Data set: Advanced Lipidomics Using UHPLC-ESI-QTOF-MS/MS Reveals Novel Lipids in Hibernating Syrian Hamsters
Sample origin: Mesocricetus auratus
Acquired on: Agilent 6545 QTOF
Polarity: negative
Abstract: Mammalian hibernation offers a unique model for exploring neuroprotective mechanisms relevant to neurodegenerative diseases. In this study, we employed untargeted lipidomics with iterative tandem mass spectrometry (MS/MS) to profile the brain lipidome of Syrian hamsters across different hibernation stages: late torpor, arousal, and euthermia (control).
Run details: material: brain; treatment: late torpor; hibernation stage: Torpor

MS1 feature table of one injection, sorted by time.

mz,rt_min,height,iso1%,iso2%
121.028,17.96,1.8e3,-,-
880.997,17.96,1.5e3,-,-
839.025,17.96,1.2e3,-,-
1046.994,17.96,1.2e3,-,-
1128.994,17.96,8.6e2,-,-
242.965,17.96,8.0e2,-,-
1252.987,17.96,7.6e2,-,-
964.993,17.97,2.0e3,-,-
882.982,17.97,1.2e3,-,-
1170.986,17.97,1.1e3,-,-
1088.983,17.97,1.0e3,-,-
1006.980,17.97,9.0e2,-,-
554.978,17.97,8.1e2,-,-
111.044,17.97,7.8e2,-,-
842.969,17.97,7.1e2,-,-
635.008,17.98,2.7e3,-,-
884.964,17.98,2.4e3,-,-
430.987,17.98,1.2e3,-,-
101.002,17.98,1.2e3,-,-
512.990,17.98,9.6e2,-,-
390.891,17.98,9.5e2,-,-
678.969,17.98,8.5e2,-,-
862.968,17.98,8.0e2,-,-
134.989,17.98,8.0e2,-,-
472.975,17.98,7.9e2,-,-
173.080,17.98,7.8e2,-,-
760.971,17.98,7.5e2,-,-
594.991,17.98,6.8e2,-,-
574.972,17.99,2.8e3,-,-
306.996,17.99,2.5e3,-,-
656.975,17.99,2.4e3,-,-
780.966,17.99,2.0e3,-,-
471.002,17.99,2.0e3,-,-
553.004,17.99,1.9e3,-,-
388.999,17.99,1.6e3,-,-
1039.925,17.99,1.5e3,40,-
842.591,17.99,1.3e3,47,-
816.575,17.99,1.2e3,43,-
676.996,17.99,1.2e3,-,-
844.605,17.99,1.0e3,157,-
904.957,17.99,8.8e2,-,-
1019.025,17.99,7.5e2,-,-
348.984,17.99,7.1e2,-,-
184.002,17.99,6.8e2,-,-
184.897,17.99,3.3e3,20,29
1020.024,17.99,3.2e3,24,-
492.970,17.99,2.9e3,13,-
410.966,17.99,2.5e3,-,-
698.963,17.99,2.3e3,19,-
758.999,17.99,1.8e3,-,-
680.916,17.99,1.3e3,-,-
224.912,17.99,1.2e3,-,-
328.964,17.99,1.0e3,-,-
188.898,17.99,1.0e3,-,-
266.981,17.99,8.6e2,-,-
598.914,17.99,8.4e2,-,-
762.920,17.99,8.4e2,-,-
822.954,17.99,8.0e2,-,-
180.923,17.99,7.5e2,-,-
1048.056,17.99,6.5e2,-,-
126.058,18.00,4.1e3,-,-
187.014,18.00,1.6e3,-,-
616.961,18.00,1.4e3,-,-
204.972,18.00,1.3e3,-,-
106.990,18.00,1.3e3,-,-
268.928,18.00,1.2e3,-,-
145.050,18.00,1.0e3,-,-
142.940,18.00,8.4e2,-,-
740.950,18.00,7.5e2,-,-
169.972,18.00,6.5e2,-,-
120.924,18.01,2.3e3,-,-
131.034,18.01,1.4e3,-,-
610.962,18.01,1.4e3,-,-
734.951,18.01,1.1e3,-,-
131.010,18.01,7.8e2,-,-
186.018,18.01,7.7e2,-,-
200.945,18.02,2.8e3,-,-
282.948,18.02,2.5e3,-,-
364.952,18.02,1.9e3,-,-
446.956,18.02,1.5e3,-,-
222.790,18.02,1.1e3,-,-
169.985,18.02,7.5e2,-,-
193.005,18.02,7.1e2,-,-
178.842,18.03,2.3e3,-,-
149.979,18.03,1.7e3,-,-
180.839,18.03,1.1e3,-,-
215.046,18.03,8.9e2,-,-
652.947,18.03,8.9e2,-,-
172.002,18.03,8.1e2,-,-
146.008,18.03,7.3e2,-,-
220.792,18.03,7.2e2,-,-
172.998,18.04,2.4e3,-,-
528.961,18.04,1.4e3,-,-
117.019,18.04,1.3e3,-,-
176.843,18.04,1.2e3,-,-
260.874,18.04,7.4e2,-,-
150.999,18.04,8.6e2,-,-
224.789,18.04,8.1e2,-,-
596.966,18.04,6.6e2,-,-
390.972,18.05,6.8e2,-,-
184.944,18.06,3.7e3,-,-
114.998,18.07,9.4e2,-,-
244.911,18.08,1.2e3,-,-
469.006,18.08,9.8e2,-,-
134.894,18.10,8.2e2,-,-
268.928,18.23,9.8e2,-,-
410.985,18.24,8.2e2,-,-
469.006,18.27,8.0e2,-,-
169.972,18.47,9.3e2,-,-
169.984,18.78,8.7e2,-,-
469.006,18.84,7.4e2,-,-
